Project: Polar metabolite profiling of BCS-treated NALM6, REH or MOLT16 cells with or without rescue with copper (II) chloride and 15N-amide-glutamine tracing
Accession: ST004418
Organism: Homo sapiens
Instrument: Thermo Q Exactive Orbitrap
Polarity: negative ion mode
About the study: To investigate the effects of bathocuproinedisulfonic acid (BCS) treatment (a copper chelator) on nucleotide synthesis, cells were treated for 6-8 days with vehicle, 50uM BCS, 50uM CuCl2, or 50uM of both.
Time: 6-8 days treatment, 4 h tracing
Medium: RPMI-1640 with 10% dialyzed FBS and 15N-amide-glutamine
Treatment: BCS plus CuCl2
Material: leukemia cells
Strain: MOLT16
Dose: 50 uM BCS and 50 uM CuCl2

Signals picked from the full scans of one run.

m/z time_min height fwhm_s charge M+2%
94.981 0.29 5.3e6 5 - -
94.981 0.34 5.5e6 5 - -
94.981 0.47 5.5e6 5 - -
94.981 0.58 5.6e6 11 - -
94.981 0.96 5.7e6 5 1 -
94.981 1.20 5.9e6 11 - -
94.981 1.46 6.0e6 6 - -
885.552 1.69 7.3e6 13 1 30
283.265 1.76 9.4e6 16 1 2
422.997 1.78 1.5e8 26 1 -
255.234 1.78 1.3e7 17 1 2
820.573 1.78 3.5e6 57 1 16
379.007 1.80 1.3e8 26 1 8
350.976 1.80 8.6e6 26 - -
332.007 1.80 2.8e6 25 - -
226.019 1.81 4.2e7 26 1 5
153.998 1.81 3.0e7 35 1 -
333.014 1.81 1.9e7 25 1 13
306.986 1.81 1.4e7 26 1 9
242.014 1.81 7.6e6 26 1 -
847.002 1.81 6.6e6 23 - -
424.992 1.83 1.1e7 26 - -
293.177 1.83 6.5e6 21 1 -
848.004 1.90 2.6e6 26 1 -
152.990 1.98 3.0e6 35 - -
94.981 2.00 7.0e6 37 - -
547.965 2.02 5.0e6 17 1 43
157.125 2.07 2.7e6 26 - -
242.177 2.19 3.0e6 20 1 -
391.287 2.19 2.7e6 16 1 5
94.981 2.22 7.0e6 22 - -
302.061 2.24 3.4e6 19 1 6
346.051 2.24 6.7e6 18 1 4
646.987 2.39 2.7e6 8 1 16
155.987 2.44 1.9e7 9 1 33
199.977 2.44 3.9e6 9 1 35
161.037 2.44 3.8e6 7 1 -
115.078 2.44 2.8e6 7 - -
475.112 2.46 1.1e7 7 1 4
661.057 2.46 4.4e6 10 - -
135.058 2.46 5.3e8 9 1 -
165.068 2.46 3.2e7 10 1 -
237.053 2.46 3.2e7 7 1 1
121.042 2.46 2.4e7 10 1 -
149.037 2.46 1.5e7 12 1 -
151.053 2.46 4.4e6 7 1 -
136.055 2.46 3.5e6 10 - -
133.043 2.46 3.5e6 13 1 23
381.982 2.56 2.5e6 15 1 9
461.042 2.61 3.0e6 44 1 -
259.031 2.68 3.6e7 28 2 -
260.029 2.68 2.9e6 25 2 -
364.062 2.70 2.8e6 28 1 5
170.003 2.73 7.6e6 16 1 32
94.981 2.78 7.0e6 26 - -
178.993 2.90 3.6e7 92 1 -
339.030 2.97 3.8e6 22 - -
121.031 2.97 2.6e6 22 - -
222.983 3.10 7.2e6 69 - -
446.972 3.17 4.3e6 50 1 -
148.996 3.29 2.4e7 83 - -
136.061 3.29 3.0e6 29 - -
458.910 3.32 2.5e7 38 1 16
410.961 3.32 1.3e7 22 1 -
319.970 3.32 4.6e6 23 1 9
167.995 3.34 2.7e6 22 - -
94.981 3.37 7.6e6 38 - -
170.011 3.37 5.0e6 20 - -
124.993 3.41 3.5e6 10 1 -
365.975 3.44 9.9e6 34 - -
175.026 3.44 3.2e6 25 1 -
129.021 3.46 9.2e6 6 - -
142.965 3.46 4.3e6 12 - -
121.001 3.51 5.6e6 93 - -
129.021 3.54 3.7e7 6 - -
152.973 3.54 3.1e6 42 - -
427.940 3.58 3.2e7 36 - -
101.025 3.58 5.1e6 14 - -
170.959 3.58 3.6e6 46 - -
94.981 3.61 7.7e6 25 - -
111.010 3.61 5.4e6 17 1 -
156.960 3.61 4.8e6 56 1 -
274.985 3.61 3.5e6 31 1 -
426.938 3.63 1.9e8 40 - -
428.933 3.63 2.4e7 36 - -
124.995 3.63 8.1e6 15 1 -
382.948 3.63 4.3e6 36 - -
854.883 3.63 2.8e6 20 1 -
429.936 3.66 4.2e6 28 - -
338.958 3.68 9.9e6 39 - -
292.965 3.68 1.3e7 49 1 17
142.965 3.68 7.1e6 46 1 -
185.966 3.68 6.4e6 48 - -
99.009 3.68 4.5e6 14 - -
154.965 3.70 5.0e7 58 1 -
126.970 3.70 2.1e7 58 1 9
228.952 3.70 1.8e7 36 - -
123.010 3.70 4.7e6 49 1 -
289.954 3.72 4.1e6 54 - -
184.962 3.75 1.0e8 58 - -
186.958 3.75 9.7e6 55 1 -
823.914 3.75 2.7e6 30 - -
148.996 3.78 1.7e7 14 - -
153.068 3.78 4.2e6 45 - -
123.058 3.80 4.6e6 42 - -
258.090 3.87 4.1e6 16 - -
153.994 3.87 9.2e6 23 - -
822.911 3.87 7.4e6 45 - -
151.982 3.87 5.0e6 14 - -
140.983 3.90 1.1e7 12 - -
136.006 3.92 3.3e6 54 - -
291.957 3.92 2.6e6 53 - -
106.997 3.95 3.6e6 6 - -
394.759 3.95 3.5e6 10 1 -
257.873 3.99 7.3e6 13 1 14
395.180 4.02 2.7e6 6 - -
257.956 4.04 3.0e6 5 - -
395.008 4.04 2.8e6 12 - -
258.093 4.07 8.3e6 5 1 15
257.869 4.07 5.7e6 3 - -
153.994 4.09 1.3e7 16 - -
124.000 4.09 5.6e6 27 - -
175.487 4.09 2.6e6 7 - -
124.996 4.11 1.5e7 25 - -
258.095 4.11 6.0e6 3 - -
155.978 4.11 3.3e6 23 - -
148.996 4.16 1.3e7 32 - -
106.997 4.16 5.6e6 22 - -
138.993 4.16 3.0e6 19 - -
138.970 4.16 2.9e6 67 - -
306.968 4.19 2.8e6 22 - -
395.174 4.21 4.3e6 5 - -
154.986 4.21 1.1e7 36 - -
87.997 4.21 2.6e6 9 - -
307.004 4.21 2.5e6 9 - -
107.993 4.23 8.5e6 38 - -
258.008 4.23 3.4e6 12 - -
261.991 4.23 2.4e6 6 - -
164.990 4.26 5.1e6 176 - -
168.047 4.26 2.5e6 9 - -
258.091 4.28 1.0e7 6 - -
184.024 4.28 3.2e6 85 - -
395.175 4.31 4.5e6 4 1 -
82.996 4.31 3.1e6 103 - -
87.997 4.31 2.6e6 6 - -
153.994 4.33 1.6e7 12 - -
168.985 4.36 1.5e7 124 - -
154.986 4.36 1.1e7 16 - -
257.873 4.36 1.1e7 7 1 11
197.482 4.36 5.2e6 17 - -
394.754 4.36 4.8e6 6 - -
258.095 4.38 8.2e6 3 - -
262.984 4.38 3.5e6 10 - -
189.980 4.38 3.3e6 23 - -
110.993 4.40 7.1e7 40 - -
164.019 4.40 4.0e6 56 - -
257.956 4.40 3.0e6 13 - -
200.014 4.40 2.9e6 39 - -
247.978 4.40 2.5e6 10 - -
395.172 4.43 5.5e6 5 - -
123.988 4.43 4.3e6 121 - -
206.991 4.43 3.1e6 36 - -
258.012 4.43 2.8e6 6 - -
394.753 4.47 3.9e6 4 - -
382.966 4.48 3.6e6 12 - -
307.004 4.48 2.9e6 16 - -
139.025 4.48 2.5e6 20 - -
124.996 4.50 1.7e7 98 - -
258.008 4.50 3.3e6 23 - -
138.982 4.50 3.3e6 6 - -
241.975 4.50 2.8e6 9 - -
229.017 4.50 2.5e6 19 - -
258.979 4.52 1.2e7 42 - -
171.016 4.55 9.0e6 107 - -
201.022 4.55 4.3e6 93 - -
353.975 4.55 3.3e6 5 - -
175.487 4.55 2.5e6 10 - -
107.993 4.57 9.5e6 93 - -
197.482 4.57 5.5e6 14 - -
257.872 4.59 1.2e7 13 - -
172.024 4.60 1.3e7 113 - -
258.095 4.60 7.7e6 5 - -
94.996 4.60 5.1e6 55 - -
129.021 4.60 4.2e6 14 - -
307.004 4.61 2.9e6 10 - -
152.990 4.62 2.3e8 126 - -
126.970 4.62 6.2e6 13 - -
214.988 4.62 5.3e6 106 - -
306.968 4.62 5.1e6 7 - -
205.975 4.62 3.9e6 75 - -
277.990 4.62 2.8e6 9 - -
110.993 4.64 7.6e7 17 - -
122.993 4.64 7.5e7 71 - -
87.997 4.64 4.1e6 14 - -
242.983 4.67 2.5e7 110 - -
106.997 4.67 5.3e6 7 - -
176.019 4.67 2.5e6 13 - -
233.982 4.69 2.9e7 114 - -
257.968 4.69 2.7e7 112 - -
259.971 4.69 3.6e6 6 - -
198.015 4.69 2.8e6 6 - -
139.031 4.69 2.6e6 20 - -
153.994 4.72 1.5e7 30 - -
197.978 4.72 5.2e6 27 - -
174.003 4.72 5.0e6 108 - -
212.019 4.74 3.8e6 55 - -
257.939 4.74 3.7e6 10 - -
153.990 4.74 2.5e6 12 - -
124.000 4.76 9.9e6 58 - -
215.996 4.76 8.8e6 110 - -
175.983 4.76 3.6e6 7 - -
259.978 4.79 3.2e8 116 - -
110.993 4.79 7.2e7 7 - -
196.980 4.79 3.8e7 113 - -
257.873 4.79 1.3e7 6 - -
138.993 4.79 4.0e6 10 - -
215.988 4.79 3.6e6 23 - -
168.047 4.81 2.7e6 13 - -
394.758 4.83 6.8e6 4 1 -
193.009 4.84 1.5e7 134 - -
258.096 4.84 8.2e6 4 - -
87.997 4.84 5.1e6 7 - -
207.983 4.84 3.5e6 38 - -
258.029 4.84 3.0e6 16 - -
139.025 4.84 2.6e6 22 - -
140.983 4.86 2.4e7 53 - -
258.000 4.86 1.1e7 106 - -
123.996 4.86 5.8e6 119 - -
234.986 4.86 5.1e6 4 - -
227.006 4.88 2.4e7 110 - -
256.974 4.88 6.8e6 82 - -
177.980 4.88 5.4e6 84 - -
188.985 4.88 3.4e6 49 - -
258.979 4.90 8.9e6 10 - -
234.970 4.91 5.1e6 4 - -
257.956 4.91 3.4e6 14 - -
154.986 4.93 1.2e7 25 - -
200.014 4.93 3.3e6 14 - -
257.873 4.95 1.2e7 16 1 -
394.756 4.95 6.2e6 6 - -
350.976 4.96 1.9e8 116 1 -
231.990 4.96 3.8e7 110 - -
232.974 4.96 3.5e7 113 - -
230.982 4.96 1.2e7 104 - -
189.993 4.96 5.8e6 106 - -
139.987 4.96 4.3e6 87 - -
795.937 4.96 2.6e6 10 - -
140.992 4.96 2.5e6 12 - -
138.988 4.98 5.2e8 117 - -
258.095 4.98 1.1e7 4 - -
228.979 4.98 9.4e6 104 - -
395.179 4.98 5.9e6 3 - -
134.009 4.98 5.7e6 64 - -
262.983 4.98 3.1e6 13 - -
228.009 4.98 2.7e6 7 - -
189.980 4.98 2.7e6 19 - -
273.977 5.01 7.4e7 114 - -
260.988 5.01 3.7e7 114 - -
213.993 5.01 2.7e7 113 - -
87.885 5.01 2.0e7 46 - -
258.979 5.01 1.0e7 23 - -
218.991 5.01 2.6e6 6 - -
200.019 5.03 3.2e7 113 - -
174.985 5.03 2.0e7 113 - -
154.986 5.03 1.2e7 20 - -
151.982 5.03 1.0e7 90 - -
162.003 5.03 7.8e6 114 - -
261.975 5.03 6.1e6 5 - -
306.967 5.03 5.0e6 17 - -
152.986 5.03 2.8e6 10 - -
152.987 5.03 2.6e6 10 - -
257.982 5.05 3.7e9 116 - -
259.985 5.05 3.8e8 116 - -
169.993 5.05 1.7e8 117 - -
110.993 5.05 7.2e7 16 - -
139.991 5.05 3.5e7 90 - -
140.983 5.05 2.7e7 33 - -
199.011 5.05 2.6e7 116 - -
244.974 5.05 1.2e7 104 - -
204.980 5.05 9.8e6 114 - -
212.985 5.05 7.9e6 113 - -
173.008 5.05 3.0e6 62 - -
246.985 5.05 2.9e6 4 - -
229.987 5.08 3.3e8 114 - -
203.996 5.08 1.1e7 119 - -
135.988 5.08 9.5e6 119 - -
175.011 5.08 8.3e6 113 - -
305.971 5.08 6.6e6 108 - -
201.003 5.08 5.9e6 107 - -
394.763 5.08 5.4e6 11 - -
154.998 5.08 3.5e6 13 - -
147.016 5.08 2.9e6 13 - -
176.985 5.08 2.9e6 10 - -
138.970 5.08 2.6e6 23 - -
352.982 5.10 4.0e6 15 - -
395.173 5.12 7.2e6 12 1 -
122.993 5.13 7.5e7 53 - -
185.970 5.13 6.5e6 116 - -
110.993 5.15 7.5e7 10 - -
303.975 5.15 6.1e7 114 - -
216.980 5.15 1.4e7 110 - -
232.987 5.15 5.3e6 19 - -
257.993 5.17 2.2e7 85 - -
261.981 5.17 3.0e7 108 - -
153.994 5.17 1.5e7 6 - -
398.956 5.17 5.3e6 45 - -
138.993 5.17 4.4e6 30 - -
258.024 5.17 3.1e6 19 - -
258.985 5.20 5.1e8 114 - -
260.981 5.20 4.3e7 113 - -
257.872 5.20 1.3e7 9 1 -
170.997 5.20 1.2e7 113 - -
201.993 5.20 1.0e7 114 - -
229.960 5.20 7.6e6 13 - -
394.756 5.20 7.3e6 7 - -
106.997 5.20 7.2e6 7 - -
225.998 5.20 5.0e6 30 - -
235.978 5.20 3.7e6 48 - -
258.008 5.20 3.6e6 9 - -
88.107 5.20 3.0e6 6 - -
87.885 5.22 2.2e7 16 - -
217.987 5.22 1.5e7 106 - -
275.973 5.22 8.4e6 107 - -
791.014 5.22 3.1e6 14 - -
200.014 5.22 3.1e6 12 - -
153.990 5.22 2.8e6 12 - -
229.999 5.22 2.6e6 16 - -
395.182 5.24 3.0e6 4 - -
231.983 5.25 3.0e7 112 - -
198.991 5.25 1.6e7 126 - -
124.000 5.25 1.0e7 25 - -
232.994 5.25 5.4e6 26 - -
306.968 5.25 4.7e6 9 - -
229.017 5.25 3.5e6 12 - -
175.487 5.25 3.3e6 6 - -
173.008 5.25 2.7e6 9 - -
215.989 5.25 2.7e6 16 - -
153.994 5.27 1.4e7 22 - -
111.996 5.27 5.3e6 32 - -
275.980 5.29 7.1e7 114 - -
230.991 5.29 4.3e7 112 - -
258.091 5.29 1.2e7 9 1 -
395.175 5.29 7.5e6 7 - -
277.996 5.29 4.5e6 40 - -
276.988 5.32 4.5e7 90 - -
87.997 5.32 8.0e6 25 - -
257.960 5.32 4.9e6 6 - -
306.971 5.32 3.9e6 8 - -
88.106 5.32 3.2e6 10 - -
139.031 5.32 2.6e6 14 - -
395.016 5.32 2.5e6 16 - -
261.214 5.34 4.0e6 114 - -
155.994 5.34 1.8e7 108 - -
245.982 5.34 1.6e7 107 - -
140.992 5.34 3.9e6 17 - -
153.998 5.37 3.3e8 113 - -
199.984 5.37 1.1e7 116 - -
394.752 5.37 5.5e6 3 - -
229.999 5.37 3.0e6 3 - -
260.993 5.39 3.4e7 98 1 -
306.986 5.41 6.7e8 109 - -
257.996 5.41 2.8e7 111 - -
394.993 5.41 1.9e7 99 - -
394.759 5.41 8.7e6 14 - -
395.000 5.41 7.9e6 81 - -
106.997 5.41 7.7e6 16 - -
206.991 5.41 4.1e6 46 - -
247.978 5.41 2.8e6 6 - -
793.939 5.44 4.0e7 72 - -
124.988 5.44 3.9e6 40 - -
88.106 5.44 3.2e6 19 - -
353.975 5.44 3.1e6 7 - -
307.990 5.46 8.2e7 107 1 -
304.979 5.46 1.1e7 103 - -
257.964 5.46 1.1e7 103 - -
258.004 5.46 6.1e6 104 - -
398.968 5.46 5.9e6 39 - -
197.978 5.46 3.7e6 9 - -
154.998 5.46 2.7e6 9 - -
138.944 5.46 2.7e6 77 - -
394.966 5.49 2.9e9 100 - -
87.885 5.49 2.5e7 14 - -
257.873 5.49 1.2e7 17 - -
258.979 5.49 1.0e7 26 - -
153.990 5.49 3.6e6 6 - -
229.999 5.49 2.6e6 7 - -
396.960 5.51 2.4e8 103 - -
274.981 5.51 1.4e7 99 - -
258.095 5.51 9.2e6 7 - -
309.985 5.51 9.0e6 100 - -
277.976 5.51 8.9e6 99 - -
301.012 5.51 7.2e6 111 - -
306.968 5.51 5.2e6 20 - -
261.975 5.51 4.6e6 9 - -
258.008 5.51 4.2e6 12 - -
307.001 5.51 3.5e6 19 - -
108.005 5.51 2.6e6 10 - -
395.968 5.54 5.0e8 98 - -
397.964 5.54 3.9e7 95 - -
257.971 5.54 2.5e7 104 - -
